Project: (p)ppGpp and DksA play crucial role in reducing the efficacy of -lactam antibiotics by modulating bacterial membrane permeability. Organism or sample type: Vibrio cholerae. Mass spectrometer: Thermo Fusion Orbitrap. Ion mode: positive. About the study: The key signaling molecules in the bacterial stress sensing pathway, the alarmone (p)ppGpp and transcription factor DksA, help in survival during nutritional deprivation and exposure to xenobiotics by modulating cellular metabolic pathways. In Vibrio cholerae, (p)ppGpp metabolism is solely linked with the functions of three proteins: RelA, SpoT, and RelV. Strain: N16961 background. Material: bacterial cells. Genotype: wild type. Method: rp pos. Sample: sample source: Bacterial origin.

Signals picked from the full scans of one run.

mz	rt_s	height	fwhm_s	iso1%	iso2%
224.9563	737	8.0e3	30	-	-
121.9887	737	7.4e3	12	-	-
163.1482	737	6.7e3	32	-	-
271.1307	737	6.5e3	16	-	-
205.0119	738	2.2e4	42	-	-
301.2374	738	7.1e3	26	-	-
181.0838	738	6.7e3	53	-	-
217.0319	740	1.2e4	57	-	-
150.0059	742	1.8e4	64	-	-
213.0006	742	1.6e4	34	-	-
234.9462	742	9.2e3	58	-	-
153.0522	742	5.6e3	7	-	-
171.0628	742	5.4e3	21	-	-
148.9758	744	4.9e4	12	-	-
175.9884	744	1.0e4	41	-	-
107.0284	744	9.7e3	57	-	-
217.1435	744	5.9e3	18	-	-
305.2518	744	5.5e3	11	-	-
178.0355	744	5.3e3	18	-	-
141.0910	746	1.8e4	11	-	-
478.1461	746	1.3e4	71	-	-
127.9794	746	5.1e3	21	-	-
185.0057	747	9.6e3	80	-	-
133.9617	747	8.0e3	14	-	-
253.1800	747	5.0e3	7	-	-
129.0546	749	7.1e3	23	-	-
173.9615	751	7.4e3	32	-	-
167.0688	751	5.4e3	16	-	-
226.0975	753	7.4e3	25	-	-
477.1463	754	3.0e4	108	-	-
307.1122	754	7.7e3	32	-	-
225.1479	754	7.0e3	30	-	-
156.1464	754	6.4e3	14	-	-
81.0530	754	6.4e3	41	-	-
242.2196	754	6.4e3	25	-	-
149.9974	756	2.4e4	85	-	-
284.9287	756	6.3e3	23	-	-
298.0821	756	5.5e3	12	-	-
267.2319	758	7.7e3	39	-	-
138.0547	758	6.2e3	16	-	-
334.1439	758	4.7e3	18	-	-
265.2162	760	6.3e3	55	-	-
110.0601	760	5.3e3	48	-	-
161.0809	761	5.9e3	27	-	-
129.0541	763	7.6e3	16	-	-
134.0635	763	5.3e3	27	-	-
99.0918	763	4.3e3	16	-	-
141.0659	765	8.8e3	100	-	-
241.1799	765	7.8e3	107	-	-
153.0070	765	6.0e3	16	-	-
168.0080	767	1.5e4	55	-	-
158.0028	767	5.7e3	14	-	-
125.1325	769	6.3e3	28	-	-
479.1435	769	6.3e3	36	-	-
231.1591	769	5.9e3	51	-	-
284.9286	769	5.0e3	11	-	-
142.0863	770	6.4e3	32	-	-
177.1274	770	5.0e3	20	-	-
165.0910	772	1.5e4	46	-	-
201.1121	772	6.0e3	32	-	-
145.0972	772	5.9e3	14	-	-
428.3817	772	5.8e3	20	-	-
141.0910	774	2.1e4	27	-	-
183.1014	774	1.2e4	12	-	-
270.2509	774	6.3e3	55	-	-
252.1886	774	5.7e3	14	-	-
172.1413	776	5.5e3	64	-	-
137.0295	776	5.4e3	50	-	-
158.0964	776	5.2e3	11	-	-
172.0325	777	6.7e3	18	-	-
280.0968	777	6.5e3	25	-	-
128.1151	777	5.1e3	16	-	-
175.1480	777	4.4e3	14	-	-
331.2843	779	6.3e3	9	-	-
356.0696	779	5.7e3	18	-	-
165.1386	779	5.6e3	16	-	-
139.1392	779	5.4e3	14	-	-
197.1172	781	7.9e3	55	-	-
236.2090	781	7.7e3	35	-	-
139.0502	781	6.2e3	66	-	-
329.0052	781	5.8e3	60	-	-
100.0839	781	5.5e3	22	-	-
207.2107	783	6.3e3	30	-	-
140.9400	783	5.7e3	16	-	-
215.2005	783	5.5e3	7	-	-
251.2370	783	5.0e3	18	-	-
229.1435	783	4.9e3	12	-	-
148.9758	785	4.7e4	34	-	-
171.1015	786	1.2e4	64	-	-
305.2517	786	7.0e3	41	-	-
173.9614	786	6.2e3	12	-	-
163.0754	786	6.2e3	22	-	-
161.0808	786	4.3e3	9	-	-
179.1065	788	6.8e3	20	-	-
334.1438	788	5.0e3	21	-	-
174.0287	790	5.0e3	9	-	-
239.1489	792	6.7e3	32	-	-
119.0703	792	6.6e3	14	-	-
153.0542	792	5.5e3	20	-	-
83.0492	792	4.7e3	12	-	-
